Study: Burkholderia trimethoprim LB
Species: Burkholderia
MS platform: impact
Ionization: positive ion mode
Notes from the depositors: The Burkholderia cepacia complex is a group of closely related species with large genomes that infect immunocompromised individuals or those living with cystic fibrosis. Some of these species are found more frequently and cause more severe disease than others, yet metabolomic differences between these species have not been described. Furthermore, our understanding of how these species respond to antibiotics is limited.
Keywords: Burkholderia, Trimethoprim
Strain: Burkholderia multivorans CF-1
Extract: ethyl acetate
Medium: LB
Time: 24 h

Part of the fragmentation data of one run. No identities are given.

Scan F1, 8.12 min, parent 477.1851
Top [above 70% of base peak] | 346.0894
High [30-70%] | 281.0840
Mid [10-30%] | 314.0634 331.0663 477.1838 347.0927
Low [below 10%] | 330.0577 315.0683 282.0869 256.0753 332.0710 348.0871

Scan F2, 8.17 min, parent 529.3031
Top [above 70% of base peak] | 529.3007
High [30-70%] | 235.1188
Mid [10-30%] | 167.1434
Low [below 10%] | 473.2758 404.2529 110.0718 261.1341

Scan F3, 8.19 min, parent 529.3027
Top [above 70% of base peak] | 529.3008
High [30-70%] | 235.1191
Mid [10-30%] | 473.2762 167.1428 110.0717
Low [below 10%] | 404.2561 261.1348

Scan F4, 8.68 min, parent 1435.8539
Top [above 70% of base peak] | 718.4299
High [30-70%] | 423.2523 719.4334 686.4040
Mid [10-30%] | 405.2420 1435.8521 642.4152 424.2560 379.2627 687.4086 387.2311 246.1485
Low [below 10%] | 283.1693 720.4368 290.1750 272.1641 377.2472 361.2520 406.2451 643.4195 624.4048 295.1689 396.2889 271.1685 668.3947 229.1217 95.0856 285.1842

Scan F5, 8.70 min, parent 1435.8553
Top [above 70% of base peak] | 718.4309
High [30-70%] | 423.2531 719.4341 686.4051
Mid [10-30%] | 405.2426 1435.8549 642.4158 379.2632 424.2563 687.4088 387.2319
Low [below 10%] | 272.1653 720.4374 377.2477 246.1489 283.1692 643.4197 290.1747 406.2457 361.2530 624.4053 295.1692 668.3949 271.1688 396.2895 440.2798 95.0858 285.1846

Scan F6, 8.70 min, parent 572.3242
Top [above 70% of base peak] | 291.1455
High [30-70%] | 282.1852
Mid [10-30%] | 292.1476
Low [below 10%] | 572.3231 283.1897 300.1978 184.0760 302.2105 316.1913 123.0671

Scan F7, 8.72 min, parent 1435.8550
Top [above 70% of base peak] | 718.4312
High [30-70%] | 423.2529 719.4343 686.4050
Mid [10-30%] | 405.2423 1435.8540 642.4155 379.2630 424.2565 687.4084 387.2318 720.4374
Low [below 10%] | 246.1488 377.2475 283.1690 643.4194 272.1649 290.1747 361.2524 406.2460 624.4044 295.1693 668.3943 271.1685 396.2894 95.0857 285.1847 440.2793

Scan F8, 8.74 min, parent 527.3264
Top [above 70% of base peak] | 256.1692
High [30-70%] | 272.1641
Mid [10-30%] | 257.1728
Low [below 10%] | 273.1680

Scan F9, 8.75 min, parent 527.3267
Top [above 70% of base peak] | 256.1695
High [30-70%] | 272.1643
Mid [10-30%] | 257.1729
Low [below 10%] | 273.1680

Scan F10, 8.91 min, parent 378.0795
Top [above 70% of base peak] | 272.0526 378.0794
High [30-70%] | 376.2594
Mid [10-30%] | 317.0504 360.0693 300.0479 273.0559 340.6866
Low [below 10%] | 292.2023 261.0609 209.1287 318.0529 302.1859 267.0814 341.1871

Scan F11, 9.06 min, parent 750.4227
Top [above 70% of base peak] | 376.2595
Mid [10-30%] | 750.4198 377.2630
Low [below 10%] | 107.0493 229.1232 201.1279 246.1489 133.0643 394.2708

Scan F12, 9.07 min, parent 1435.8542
Top [above 70% of base peak] | 718.4300
High [30-70%] | 719.4338 642.4144
Mid [10-30%] | 379.2628 423.2539 272.1647 686.4047 290.1751 1435.8535 643.4191 95.0857 246.1491 361.2527
Low [below 10%] | 283.1695 405.2432 720.4363 396.2893 229.1214 687.4077 380.2674 285.1844 265.1580 267.1747 624.4040 387.2336 424.2549 271.1707 264.1596

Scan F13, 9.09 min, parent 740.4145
Top [above 70% of base peak] | 364.0999
High [30-70%] | 740.4119
Mid [10-30%] | 365.1031 664.3984 346.0898
Low [below 10%] | 665.4001 366.1014 448.2452 347.0934 398.2437

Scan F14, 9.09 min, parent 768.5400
Top [above 70% of base peak] | 376.2596 398.2413
High [30-70%] | 393.2859
Mid [10-30%] | 377.2626
Low [below 10%] | 394.2879 378.2659

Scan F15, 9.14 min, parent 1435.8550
Top [above 70% of base peak] | 718.4310
High [30-70%] | 719.4349 423.2532
Mid [10-30%] | 1435.8550 272.1643 405.2429 356.2225 290.1754 379.2631 686.4062 387.2320 95.0859 424.2571 246.1494
Low [below 10%] | 283.1695 720.4370 265.1588 329.1754 642.4160 311.1644 247.1488 406.2465 361.2523 293.1539 273.1660 455.2796 377.2476 687.4091

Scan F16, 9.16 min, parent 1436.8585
Top [above 70% of base peak] | 718.4307
High [30-70%] | 719.4339 423.2533
Mid [10-30%] | 1436.8568 405.2429 272.1645 290.1752 356.2224 686.4047 95.0857 379.2637 424.2568 387.2320 720.4373
Low [below 10%] | 283.1693 246.1495 265.1589 642.4150 311.1639 377.2478 329.1751 406.2462 247.1491 687.4080 273.1664 361.2530 293.1539 291.1770

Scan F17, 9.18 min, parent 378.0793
Top [above 70% of base peak] | 272.0526 378.0791
High [30-70%] | 376.2589 317.0506
Mid [10-30%] | 360.0686 300.0476 273.0561
Low [below 10%] | 340.6850 261.0609 318.0547 209.1290 301.0515 361.0705 292.2019 302.1859 274.0495 341.1873 218.1294 288.0470 184.0645 166.0534 299.0408 349.6900

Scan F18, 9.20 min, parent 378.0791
Top [above 70% of base peak] | 272.0527 378.0796
High [30-70%] | 317.0504
Mid [10-30%] | 300.0476 360.0688 376.2592 273.0561
Low [below 10%] | 261.0606 340.6845 318.0536 361.0713 274.0501 301.0510 304.1737 209.1289 289.0537 292.2023 288.0484 166.0543 341.1856

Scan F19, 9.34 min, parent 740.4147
Top [above 70% of base peak] | 740.4105
High [30-70%] | 664.3964 665.3990
Mid [10-30%] | 448.2457
Low [below 10%] | 666.4056 449.2481 206.1147

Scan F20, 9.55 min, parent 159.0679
Top [above 70% of base peak] | 159.0677
High [30-70%] | 130.0650
Low [below 10%] | 120.0443 92.0495 103.0542

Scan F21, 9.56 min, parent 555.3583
Top [above 70% of base peak] | 270.1848 286.1796
Mid [10-30%] | 271.1886 287.1831

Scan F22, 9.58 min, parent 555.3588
Top [above 70% of base peak] | 270.1850 286.1800
Mid [10-30%] | 271.1886 287.1836

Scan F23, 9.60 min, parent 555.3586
Top [above 70% of base peak] | 270.1847 286.1797
Mid [10-30%] | 271.1884 287.1826

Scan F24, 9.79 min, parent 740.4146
Top [above 70% of base peak] | 448.2460 664.3959 740.4113
High [30-70%] | 665.3998
Mid [10-30%] | 449.2488
Low [below 10%] | 406.2353 312.1938 666.4045 450.2527 206.1147 123.0648 176.1045

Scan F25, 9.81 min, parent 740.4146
Top [above 70% of base peak] | 448.2455 664.3961 740.4117
High [30-70%] | 665.3986 449.2495
Low [below 10%] | 406.2350 312.1937 666.4027 206.1155 176.1041 450.2524 430.2349 123.0656

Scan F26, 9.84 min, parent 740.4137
Top [above 70% of base peak] | 448.2457 740.4109 664.3953
High [30-70%] | 665.3992
Mid [10-30%] | 449.2495
Low [below 10%] | 406.2344 666.4045 312.1928 450.2523 123.0650 176.1049 206.1143

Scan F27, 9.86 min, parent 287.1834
Top [above 70% of base peak] | 287.1831 159.0675
High [30-70%] | 158.0602 184.0761 198.0915
Mid [10-30%] | 172.0757 175.0627 162.0553 160.0737 144.0441 212.1063 146.0600 132.0448 185.0814 130.0645 174.0546
Low [below 10%] | 176.0694 188.0708 173.0804 199.0954 183.0683 202.0858 186.0903 240.1387 196.0755 285.2623

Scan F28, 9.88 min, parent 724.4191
Top [above 70% of base peak] | 724.4169 648.4017
High [30-70%] | 649.4052
Mid [10-30%] | 432.2517
Low [below 10%] | 650.4100 433.2565 528.3457 206.1145

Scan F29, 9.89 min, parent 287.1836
Top [above 70% of base peak] | 287.1830 159.0677
High [30-70%] | 158.0599 184.0759 198.0911
Mid [10-30%] | 172.0755 175.0623 162.0552 160.0738 239.2556 144.0441 132.0446 212.1061 146.0599 285.2624 185.0811 176.0677 130.0654
Low [below 10%] | 174.0550 183.0673 199.0959 188.0700

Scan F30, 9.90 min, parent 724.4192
Top [above 70% of base peak] | 724.4177 648.4025
High [30-70%] | 649.4055
Mid [10-30%] | 432.2510
Low [below 10%] | 650.4055 433.2537 528.3449

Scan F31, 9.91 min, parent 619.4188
Top [above 70% of base peak] | 321.2033
Mid [10-30%] | 322.2078
Low [below 10%] | 540.0056 323.2098

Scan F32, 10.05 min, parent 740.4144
Top [above 70% of base peak] | 448.2462 740.4122
High [30-70%] | 664.3973
Mid [10-30%] | 449.2494 665.3998
Low [below 10%] | 666.4075 430.2361 450.2574 312.1933 123.0658 314.1720 206.1164 176.1042 406.2341 241.1206 122.0575 313.1637 242.1268 662.3893

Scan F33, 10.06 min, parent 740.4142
Top [above 70% of base peak] | 448.2458 740.4118
High [30-70%] | 664.3962
Mid [10-30%] | 449.2492 665.4008
Low [below 10%] | 312.1935 430.2351 314.1727 450.2566 123.0652 666.4071 206.1143 122.0577 241.1204 176.1055 406.2372 286.1407 661.8891 313.1653 662.3920

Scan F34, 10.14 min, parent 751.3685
Top [above 70% of base peak] | 387.1768
Mid [10-30%] | 388.1811 327.1559
Low [below 10%] | 328.1596 389.1861

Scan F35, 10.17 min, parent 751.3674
Top [above 70% of base peak] | 387.1778
Mid [10-30%] | 388.1817 327.1572
Low [below 10%] | 328.1609 389.1838

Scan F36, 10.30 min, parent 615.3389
Top [above 70% of base peak] | 615.3380 407.1925
High [30-70%] | 329.1606 389.1818
Mid [10-30%] | 347.1715 317.1606 408.1959 390.1848 361.1499
Low [below 10%] | 330.1632 375.1656 359.1346 300.1960 323.2198 181.0860 373.1519 348.1738 318.1650 293.1750 315.1543 221.1022 270.1479 328.1539 298.2759 387.1775

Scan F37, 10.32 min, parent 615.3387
Top [above 70% of base peak] | 615.3375
High [30-70%] | 407.1927 329.1609 389.1821
Mid [10-30%] | 347.1715 317.1614 300.1966 408.1951
Low [below 10%] | 390.1856 361.1514 330.1642 375.1655 359.1361 181.0856 298.2744 348.1730 373.1501 323.2186 295.2238 319.1862 293.1756 321.1118 301.1988

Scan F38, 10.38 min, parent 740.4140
Top [above 70% of base peak] | 448.2462 664.3950 740.4106
High [30-70%] | 665.3990
Mid [10-30%] | 449.2487 666.4039
Low [below 10%] | 374.2320 450.2583 430.2348 123.0653 314.1716 206.1154 176.1062

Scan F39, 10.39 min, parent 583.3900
Top [above 70% of base peak] | 284.2004
High [30-70%] | 300.1953
Mid [10-30%] | 285.2036 301.1985

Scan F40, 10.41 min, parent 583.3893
Top [above 70% of base peak] | 284.2007
High [30-70%] | 300.1957
Mid [10-30%] | 285.2041 301.1991

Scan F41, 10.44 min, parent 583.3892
Top [above 70% of base peak] | 284.2005
High [30-70%] | 300.1956
Mid [10-30%] | 285.2039 301.1988

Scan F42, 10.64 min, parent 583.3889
Top [above 70% of base peak] | 284.2007
High [30-70%] | 300.1953
Mid [10-30%] | 285.2035 301.1984

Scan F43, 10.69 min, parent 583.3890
Top [above 70% of base peak] | 284.2003
High [30-70%] | 300.1952
Mid [10-30%] | 285.2037 301.1986

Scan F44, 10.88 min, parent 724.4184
Top [above 70% of base peak] | 648.4005 432.2510
High [30-70%] | 649.4051 724.4160
Mid [10-30%] | 433.2546
Low [below 10%] | 313.2734 650.4078 312.1923 390.2395 123.0649

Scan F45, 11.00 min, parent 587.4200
Top [above 70% of base peak] | 286.2161
High [30-70%] | 302.2111
Mid [10-30%] | 287.2198 303.2144
Low [below 10%] | 284.2007 300.1953

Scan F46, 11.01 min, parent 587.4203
Top [above 70% of base peak] | 286.2159
High [30-70%] | 302.2109
Mid [10-30%] | 287.2195 303.2144
Low [below 10%] | 284.2001 300.1961

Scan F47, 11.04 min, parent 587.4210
Top [above 70% of base peak] | 286.2159
High [30-70%] | 302.2109
Mid [10-30%] | 287.2194
Low [below 10%] | 303.2143 284.2000 300.1947

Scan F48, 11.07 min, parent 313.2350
Top [above 70% of base peak] | 313.2345
Mid [10-30%] | 125.0596 173.0833
Low [below 10%] | 198.0913 172.0757 186.0907 223.1685

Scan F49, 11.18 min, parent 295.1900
Top [above 70% of base peak] | 159.0675 295.1896
High [30-70%] | 172.0754
Mid [10-30%] | 127.0383 198.0901 293.2086 173.0821 184.0749

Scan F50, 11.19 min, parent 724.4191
Top [above 70% of base peak] | 724.4155 432.2499
High [30-70%] | 648.4001 433.2539
Mid [10-30%] | 649.4026 650.4131 434.2629
Low [below 10%] | 298.1798 312.1941 414.2400 123.0646 225.1247 206.1139

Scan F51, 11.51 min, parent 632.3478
Top [above 70% of base peak] | 329.1720
High [30-70%] | 307.1900
Mid [10-30%] | 479.2538 479.7560 167.0335 308.1935 330.1754 167.1427
Low [below 10%] | 347.1823 335.1693 480.2577 326.1629 185.0446 279.1950 595.2953 335.6708 251.1633
